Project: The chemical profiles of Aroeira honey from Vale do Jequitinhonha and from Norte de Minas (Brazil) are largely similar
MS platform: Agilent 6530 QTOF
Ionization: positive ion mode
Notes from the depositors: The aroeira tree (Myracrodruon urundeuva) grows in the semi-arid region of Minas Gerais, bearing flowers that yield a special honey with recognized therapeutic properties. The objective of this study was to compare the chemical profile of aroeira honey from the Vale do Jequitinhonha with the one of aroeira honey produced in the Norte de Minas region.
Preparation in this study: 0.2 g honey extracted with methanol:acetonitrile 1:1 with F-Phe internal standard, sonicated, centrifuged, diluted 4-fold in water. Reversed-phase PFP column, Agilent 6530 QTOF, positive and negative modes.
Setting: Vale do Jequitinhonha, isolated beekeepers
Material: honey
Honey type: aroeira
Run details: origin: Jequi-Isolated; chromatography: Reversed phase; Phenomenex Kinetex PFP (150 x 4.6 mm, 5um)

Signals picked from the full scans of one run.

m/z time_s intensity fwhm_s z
387.162 683 2.8e3 6 -
414.269 683 2.1e3 34 -
239.089 683 1.8e3 9 -
117.989 683 1.3e3 6 -
329.171 683 3.0e3 5 1
393.297 683 2.1e3 57 1
363.115 683 1.9e3 9 -
211.063 683 1.5e3 5 -
151.110 683 1.5e3 7 -
147.983 683 1.4e3 3 -
223.065 683 1.4e3 7 -
369.061 683 1.3e3 12 -
388.167 683 1.2e3 7 -
387.196 683 1.2e3 4 -
277.101 683 1.1e3 6 -
106.042 683 1.0e3 4 -
423.082 683 9.9e2 4 -
399.082 683 9.6e2 2 -
333.153 684 3.4e3 5 -
225.016 684 3.4e3 4 -
108.056 684 3.0e3 6 -
377.088 684 3.0e3 3 1
597.310 684 3.0e3 5 1
193.016 684 2.8e3 4 -
177.994 684 2.8e3 4 -
210.967 684 2.8e3 5 -
385.081 684 2.5e3 4 -
427.101 684 1.6e3 9 -
194.997 684 1.4e3 4 -
245.075 684 1.4e3 9 -
194.117 684 1.3e3 18 -
222.022 684 1.3e3 6 -
372.168 684 1.3e3 7 -
320.117 684 1.3e3 6 -
361.096 684 1.2e3 9 -
243.061 684 1.2e3 5 -
379.106 684 1.2e3 4 -
132.995 684 1.1e3 3 -
189.043 684 1.0e3 3 -
302.994 684 4.1e3 5 -
387.053 684 3.9e3 3 -
264.054 684 3.8e3 5 -
220.026 684 3.0e3 4 -
160.991 684 2.8e3 3 -
232.065 684 2.7e3 4 -
178.999 684 2.7e3 4 -
255.118 684 2.7e3 5 -
227.014 684 2.5e3 4 -
367.141 684 2.4e3 5 -
265.039 684 2.3e3 4 -
209.007 684 2.1e3 4 -
559.116 684 2.1e3 3 -
389.117 684 2.0e3 4 -
247.086 684 1.9e3 5 -
575.090 684 1.7e3 4 -
163.006 684 1.7e3 6 -
271.088 684 1.7e3 6 -
191.002 684 1.6e3 5 -
439.057 684 1.6e3 2 -
352.099 684 1.4e3 10 -
249.074 684 1.4e3 5 -
357.134 684 1.3e3 7 -
317.120 684 1.3e3 12 -
441.298 684 1.2e3 6 -
384.190 684 1.2e3 4 -
311.142 684 1.0e3 6 -
226.017 684 1.0e3 3 -
403.191 684 1.0e3 5 -
287.014 684 1.0e3 4 -
127.980 684 9.6e2 3 -
304.140 684 9.6e2 4 -
193.120 685 4.2e3 4 -
231.068 685 3.9e3 5 -
202.121 685 2.7e3 5 -
262.976 685 2.3e3 5 -
107.049 685 2.1e3 5 -
450.211 685 1.9e3 5 -
483.172 685 1.9e3 6 -
455.035 685 1.7e3 4 -
287.017 685 1.6e3 5 -
227.060 685 1.5e3 7 -
325.154 685 1.5e3 7 -
375.075 685 1.4e3 4 -
451.020 685 1.2e3 3 -
425.171 685 1.2e3 7 -
202.010 685 9.9e2 4 -
414.140 685 9.7e2 3 -
136.074 685 3.8e3 5 -
266.100 685 1.6e3 5 -
122.124 685 1.3e3 5 -
254.114 685 1.3e3 4 -
240.992 685 1.2e3 6 -
313.175 685 1.1e3 10 -
310.123 685 1.1e3 4 -
179.068 685 9.7e2 13 -
235.096 686 2.3e3 6 -
488.270 686 1.6e3 4 -
213.042 686 1.4e3 5 -
295.111 686 1.3e3 19 -
252.060 686 1.1e3 5 -
149.059 686 2.2e3 11 -
303.146 686 1.9e3 9 -
198.128 686 1.5e3 31 -
401.157 686 1.3e3 5 -
450.213 687 2.3e3 7 -
263.089 687 1.4e3 5 -
287.149 687 1.2e3 8 -
339.225 687 1.0e3 4 -
174.090 687 1.8e3 6 -
205.083 687 1.6e3 6 -
391.283 687 1.4e3 16 -
273.099 688 1.0e3 12 -
111.090 688 1.2e3 10 -
281.241 688 1.1e3 6 -
144.044 689 1.8e3 5 -
230.012 689 1.4e3 4 -
261.043 689 1.0e3 5 -
137.059 689 9.6e2 3 -
163.073 690 2.4e3 7 -
133.056 690 1.3e3 5 -
211.087 690 1.2e3 6 -
155.105 690 1.1e3 7 -
350.099 690 2.0e3 12 -
352.110 690 1.5e3 2 -
122.126 690 1.4e3 5 -
162.113 690 1.2e3 5 -
241.119 690 1.2e3 4 -
215.125 690 1.0e3 7 -
129.102 691 2.5e3 5 -
172.038 691 2.5e3 12 -
130.121 691 9.5e2 3 -
384.201 691 2.9e3 5 2
397.142 691 1.4e3 3 -
150.090 691 9.7e2 8 -
309.123 692 3.8e3 5 -
136.075 692 3.1e3 4 -
149.086 692 1.9e3 4 -
159.082 692 1.6e3 14 -
381.191 692 1.1e3 3 -
253.141 692 1.1e3 5 -
268.132 692 2.4e3 4 -
102.127 692 2.4e3 36 -
296.136 692 1.5e3 3 -
410.174 692 1.4e3 4 -
201.065 692 1.3e3 5 -
392.187 692 1.3e3 4 -
159.079 692 1.2e3 6 -
363.116 692 1.2e3 3 -
339.225 692 9.7e2 4 -
282.113 693 3.8e3 6 -
171.148 693 3.2e3 5 -
329.171 693 2.8e3 16 -
235.093 693 2.7e3 5 -
355.166 693 1.4e3 5 -
339.131 693 1.4e3 3 -
165.054 693 1.3e3 17 -
327.133 693 1.1e3 9 -
297.134 693 9.7e2 5 -
289.094 693 9.7e2 5 -
389.111 693 2.8e3 4 -
153.090 693 2.5e3 6 -
325.036 693 2.0e3 6 -
453.113 693 1.7e3 4 -
367.126 693 1.3e3 14 -
389.182 693 1.3e3 6 -
351.137 693 1.2e3 8 -
481.111 693 1.1e3 6 -
195.067 693 1.0e3 4 -
249.041 694 3.9e3 6 -
135.080 694 2.7e3 7 -
407.122 694 2.7e3 5 -
280.133 694 2.6e3 4 -
609.260 694 2.5e3 3 -
149.082 694 2.4e3 3 -
171.101 694 2.0e3 5 -
157.120 694 1.9e3 6 -
213.079 694 1.9e3 6 -
477.163 694 1.9e3 11 -
443.159 694 1.7e3 3 -
610.264 694 1.6e3 3 -
281.136 694 1.5e3 4 -
465.143 694 1.3e3 3 -
513.141 694 1.2e3 3 -
195.071 694 1.2e3 5 -
441.297 694 1.0e3 22 -
603.268 694 3.9e3 3 1
315.155 694 2.8e3 26 -
212.089 694 2.7e3 5 -
153.021 694 1.9e3 5 -
423.164 694 1.8e3 5 -
459.128 694 1.8e3 5 -
387.192 694 1.8e3 6 -
505.212 694 1.7e3 5 -
309.086 694 1.4e3 6 -
647.230 694 1.4e3 2 -
111.043 694 1.3e3 11 -
253.105 694 1.3e3 8 -
489.230 694 1.0e3 7 -
323.143 694 1.0e3 5 -
441.798 694 9.5e2 7 -
